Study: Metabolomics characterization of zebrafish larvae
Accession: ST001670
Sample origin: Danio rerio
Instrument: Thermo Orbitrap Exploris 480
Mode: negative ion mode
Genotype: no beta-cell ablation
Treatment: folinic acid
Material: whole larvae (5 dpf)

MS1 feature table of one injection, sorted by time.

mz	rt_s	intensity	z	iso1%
419.891	549	2.8e5	-	-
122.960	549	2.4e5	-	-
748.851	549	2.1e5	-	-
517.868	549	2.1e5	-	-
339.924	549	2.1e5	-	-
825.816	549	1.6e5	-	-
615.845	549	1.6e5	-	-
95.025	549	1.4e5	-	-
827.814	549	1.2e5	-	-
538.880	549	1.1e5	-	-
636.858	549	1.0e5	-	-
440.903	549	1.0e5	-	-
672.795	549	1.0e5	-	-
734.835	549	8.3e4	-	-
617.843	549	7.6e4	-	-
421.889	549	7.5e4	-	-
111.020	549	7.5e4	-	-
811.798	549	7.3e4	-	-
91.030	549	7.2e4	-	-
239.951	549	7.2e4	-	-
97.978	549	6.2e4	-	-
321.914	550	4.2e5	-	-
237.953	550	4.0e5	-	-
75.009	550	3.0e5	-	-
356.940	550	2.9e5	-	-
98.025	550	2.2e5	-	-
226.937	550	1.7e5	-	-
452.902	550	1.4e5	-	-
312.933	550	1.1e5	-	-
84.009	550	7.7e4	-	-
92.025	550	7.4e4	-	-
292.924	550	7.1e4	-	-
223.937	550	5.9e4	-	-
716.821	551	1.6e5	-	-
408.875	551	1.5e5	-	-
323.912	551	9.2e4	-	-
521.866	551	8.6e4	-	-
814.799	551	8.5e4	-	-
519.866	551	7.8e4	-	-
241.948	551	7.5e4	-	-
713.821	551	7.5e4	-	-
408.911	552	6.6e5	1	9
647.879	552	5.5e5	-	-
310.934	552	5.4e5	-	-
506.888	552	4.6e5	1	12
434.948	552	4.6e5	1	11
156.997	552	4.2e5	-	-
844.828	552	4.2e5	1	13
437.907	552	3.5e5	-	-
732.836	552	3.3e5	1	24
650.875	552	3.1e5	-	-
727.838	552	3.0e5	-	-
686.811	552	2.9e5	1	27
649.878	552	2.7e5	-	-
532.925	552	2.5e5	1	21
784.788	552	2.2e5	1	41
631.860	552	1.8e5	-	-
630.902	552	1.7e5	-	-
729.836	552	1.6e5	-	-
882.765	552	1.4e5	-	-
492.873	552	1.3e5	-	-
604.864	552	1.3e5	-	-
71.876	552	1.2e5	-	-
428.857	552	1.1e5	-	-
770.773	552	1.1e5	-	-
257.969	552	1.0e5	-	-
635.861	552	1.0e5	-	-
318.914	552	9.9e4	-	-
450.963	552	9.4e4	-	-
728.879	552	8.7e4	-	-
884.762	552	8.6e4	-	-
156.941	552	8.5e4	-	-
606.863	552	8.2e4	-	-
396.970	552	8.1e4	-	-
674.794	552	7.7e4	-	-
342.925	552	7.6e4	-	-
252.039	552	7.5e4	-	-
518.909	552	7.3e4	-	-
494.951	552	7.3e4	-	-
72.993	552	5.9e4	-	-
96.009	552	5.9e4	-	-
118.016	553	7.1e4	-	-
330.880	553	1.2e5	-	-
868.750	553	7.3e4	-	-
90.020	553	6.8e4	-	-
526.833	553	6.7e4	-	-
92.012	554	1.8e5	-	-
256.974	554	5.9e4	-	-
120.032	555	2.5e5	-	-
93.021	555	1.3e5	-	-
121.016	555	7.5e4	-	-
202.091	555	6.4e4	-	-
156.984	555	3.5e5	-	-
588.834	555	1.4e5	-	-
217.003	557	1.6e5	-	-
390.901	557	6.2e4	-	-
294.903	557	6.2e4	-	-
157.006	557	5.9e4	-	-
112.999	559	7.2e4	-	-
155.002	560	5.2e5	-	-
201.017	560	4.0e5	-	-
154.062	560	3.7e5	-	-
96.970	560	3.6e5	-	-
119.035	560	3.3e5	-	-
194.947	560	1.9e5	-	-
158.970	560	1.0e5	-	-
296.919	560	1.0e5	-	-
187.001	560	8.8e4	-	-
114.980	560	8.3e4	-	-
265.075	560	7.7e4	-	-
184.010	560	6.0e4	-	-
93.009	561	2.9e5	-	-
117.046	561	1.0e5	-	-
85.004	562	5.3e5	-	-
179.038	562	1.2e5	-	-
221.031	562	6.9e4	-	-
106.041	562	5.7e4	-	-
336.971	563	6.3e5	1	10
322.955	563	3.0e5	-	-
112.986	563	2.7e5	-	-
109.986	563	1.8e5	-	-
420.932	563	1.5e5	-	-
172.958	563	7.3e4	-	-
294.960	563	7.1e4	-	-
308.940	563	6.9e4	-	-
392.938	563	6.7e4	-	-
418.974	564	3.5e5	-	-
224.978	564	2.1e5	-	-
404.959	564	1.9e5	-	-
516.951	564	9.7e4	-	-
502.936	564	7.7e4	-	-
376.964	564	6.7e4	-	-
390.943	564	5.8e4	-	-
80.002	566	8.2e4	-	-
146.035	566	6.4e4	-	-
75.009	567	2.8e5	-	-
92.012	567	1.3e5	-	-
306.981	568	6.3e5	1	8
567.006	568	6.0e5	1	17
649.009	568	3.2e5	1	16
470.033	568	2.9e5	-	-
500.977	568	2.3e5	-	-
634.993	568	2.0e5	1	21
374.015	568	2.0e5	-	-
360.989	568	1.8e5	-	-
582.980	568	1.7e5	-	-
374.969	568	1.4e5	-	-
538.975	568	1.1e5	-	-
278.987	568	1.0e5	-	-
486.961	568	9.9e4	-	-
293.012	568	6.7e4	-	-
292.002	568	6.7e4	-	-
283.264	568	6.3e4	-	-
420.972	568	5.7e4	-	-
552.991	569	4.0e5	1	12
731.012	569	2.0e5	1	20
552.036	569	1.7e5	-	-
701.023	569	1.5e5	-	-
389.031	569	1.4e5	-	-
664.983	569	1.3e5	-	-
716.997	569	1.3e5	-	-
568.964	569	1.1e5	-	-
492.990	569	1.0e5	-	-
260.976	569	9.5e4	-	-
672.970	569	9.1e4	-	-
524.996	569	8.7e4	-	-
634.039	569	8.4e4	-	-
650.968	569	8.0e4	-	-
620.978	569	8.0e4	-	-
385.985	569	7.2e4	-	-
428.977	569	6.7e4	-	-
797.041	569	6.7e4	-	-
656.997	569	6.2e4	-	-
268.942	569	5.9e4	-	-
508.964	569	5.7e4	-	-
113.981	569	2.2e5	-	-
110.981	569	6.0e4	-	-
93.009	570	2.6e5	-	-
276.992	571	5.5e5	1	7
358.995	571	5.5e5	-	-
470.988	571	5.3e5	1	12
185.043	571	4.7e5	1	7
206.005	571	4.6e5	1	4
345.016	571	4.4e5	1	9
633.035	571	4.4e5	-	-
263.012	571	3.5e5	-	-
181.009	571	3.4e5	-	-
619.020	571	3.1e5	-	-
288.008	571	3.0e5	-	-
440.998	571	2.7e5	-	-
715.038	571	2.2e5	-	-
194.989	571	2.1e5	-	-
154.062	571	2.1e5	-	-
370.011	571	2.1e5	-	-
427.019	571	2.0e5	-	-
98.025	571	1.9e5	-	-
178.973	571	1.8e5	-	-
523.001	571	1.8e5	-	-
331.000	571	1.7e5	-	-
265.075	571	1.7e5	-	-
